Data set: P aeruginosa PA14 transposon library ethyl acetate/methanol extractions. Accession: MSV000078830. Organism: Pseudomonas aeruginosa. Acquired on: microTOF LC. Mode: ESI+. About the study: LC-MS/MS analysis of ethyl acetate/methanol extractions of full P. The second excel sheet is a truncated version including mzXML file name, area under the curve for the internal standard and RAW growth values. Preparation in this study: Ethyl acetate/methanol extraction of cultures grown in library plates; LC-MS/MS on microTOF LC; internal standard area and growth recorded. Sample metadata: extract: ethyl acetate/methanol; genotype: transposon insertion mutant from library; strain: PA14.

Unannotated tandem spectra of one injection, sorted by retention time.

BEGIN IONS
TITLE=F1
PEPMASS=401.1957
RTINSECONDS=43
126.055 6
128.089 7
146.064 8
148.059 5
155.085 8
173.104 5
183.029 6
197.131 6
205.085 8
211.071 5
276.074 10
284.117 6
302.134 100
302.366 6
303.136 6
304.153 7
359.852 6
END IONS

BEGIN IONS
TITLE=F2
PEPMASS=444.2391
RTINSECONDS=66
84.046 12
104.052 16
112.075 11
140.068 29
157.092 21
184.101 17
185.090 25
188.073 15
198.135 9
202.111 27
204.117 17
210.072 13
212.104 21
213.095 29
215.141 100
216.143 7
230.116 40
233.063 11
244.123 5
245.136 9
248.049 9
250.121 10
250.948 13
269.066 8
291.144 10
294.132 8
309.164 11
END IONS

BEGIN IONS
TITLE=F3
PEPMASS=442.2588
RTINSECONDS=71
70.061 16
74.054 11
86.092 11
115.091 7
130.051 9
133.056 14
136.077 10
138.080 10
143.113 11
152.088 10
173.133 9
185.092 12
185.165 9
198.134 8
201.124 9
213.087 19
215.143 13
220.064 9
230.111 100
231.101 9
260.972 10
281.972 9
308.078 10
321.067 9
332.148 8
424.961 7
428.081 9
435.126 8
END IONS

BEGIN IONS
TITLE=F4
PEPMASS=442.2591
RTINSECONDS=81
86.094 19
115.090 5
120.053 6
136.073 9
185.159 16
188.003 6
188.073 6
189.018 6
193.035 6
213.086 43
214.084 13
229.157 8
230.110 100
231.114 14
244.138 14
302.121 5
307.161 5
329.169 5
350.864 6
END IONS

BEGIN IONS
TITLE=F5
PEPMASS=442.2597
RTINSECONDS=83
70.063 9
125.098 6
144.030 7
151.075 9
173.019 5
173.128 10
185.167 42
188.073 5
190.019 7
213.084 17
224.110 5
227.107 16
230.115 100
231.111 6
244.133 14
246.124 7
253.012 5
312.141 5
315.031 8
329.185 12
331.858 8
393.024 5
395.201 6
END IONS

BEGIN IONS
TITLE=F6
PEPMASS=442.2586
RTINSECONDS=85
86.095 11
134.058 8
168.108 8
185.090 10
185.168 15
211.145 10
213.081 9
213.150 14
214.088 7
215.095 8
229.157 8
230.113 100
231.135 10
233.063 8
244.160 9
247.045 5
308.067 8
329.198 9
END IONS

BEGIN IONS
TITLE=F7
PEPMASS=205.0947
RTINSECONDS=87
103.040 5
105.062 6
115.054 28
116.060 15
117.060 11
118.064 100
130.066 21
132.083 9
133.078 5
142.065 18
143.072 25
144.075 22
146.059 70
147.060 12
151.028 4
159.096 7
167.003 4
169.043 6
170.061 9
171.065 5
174.987 4
188.070 15
END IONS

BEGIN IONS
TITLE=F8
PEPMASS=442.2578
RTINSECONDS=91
70.061 10
86.095 9
116.071 12
133.058 10
147.079 8
169.135 4
185.165 7
213.087 33
230.113 100
231.119 17
232.120 6
244.130 30
END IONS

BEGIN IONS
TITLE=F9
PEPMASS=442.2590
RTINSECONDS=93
70.063 12
86.092 5
133.056 8
185.166 12
213.090 7
229.932 5
230.112 100
231.118 7
244.124 8
329.170 4
END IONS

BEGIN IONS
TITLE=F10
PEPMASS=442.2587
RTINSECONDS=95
70.062 13
86.094 17
133.063 11
185.163 18
213.091 14
230.113 100
231.115 8
244.127 7
END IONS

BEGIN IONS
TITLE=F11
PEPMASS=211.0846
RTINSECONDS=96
84.954 7
104.964 7
118.036 9
120.976 7
131.056 9
134.945 5
138.965 8
140.057 7
152.914 9
153.072 6
167.060 8
168.068 100
169.071 7
170.064 11
174.995 6
179.049 6
180.066 6
182.086 6
183.092 28
183.158 8
184.093 9
192.063 8
193.071 7
194.135 5
196.063 44
197.072 23
211.085 83
END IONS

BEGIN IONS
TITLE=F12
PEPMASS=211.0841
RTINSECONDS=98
84.960 5
110.059 6
117.061 6
120.955 11
142.984 6
154.067 6
164.966 5
167.068 7
168.066 70
168.977 5
169.073 14
174.987 5
181.076 10
182.084 17
183.089 17
184.099 9
196.063 51
197.059 12
206.915 6
211.087 100
END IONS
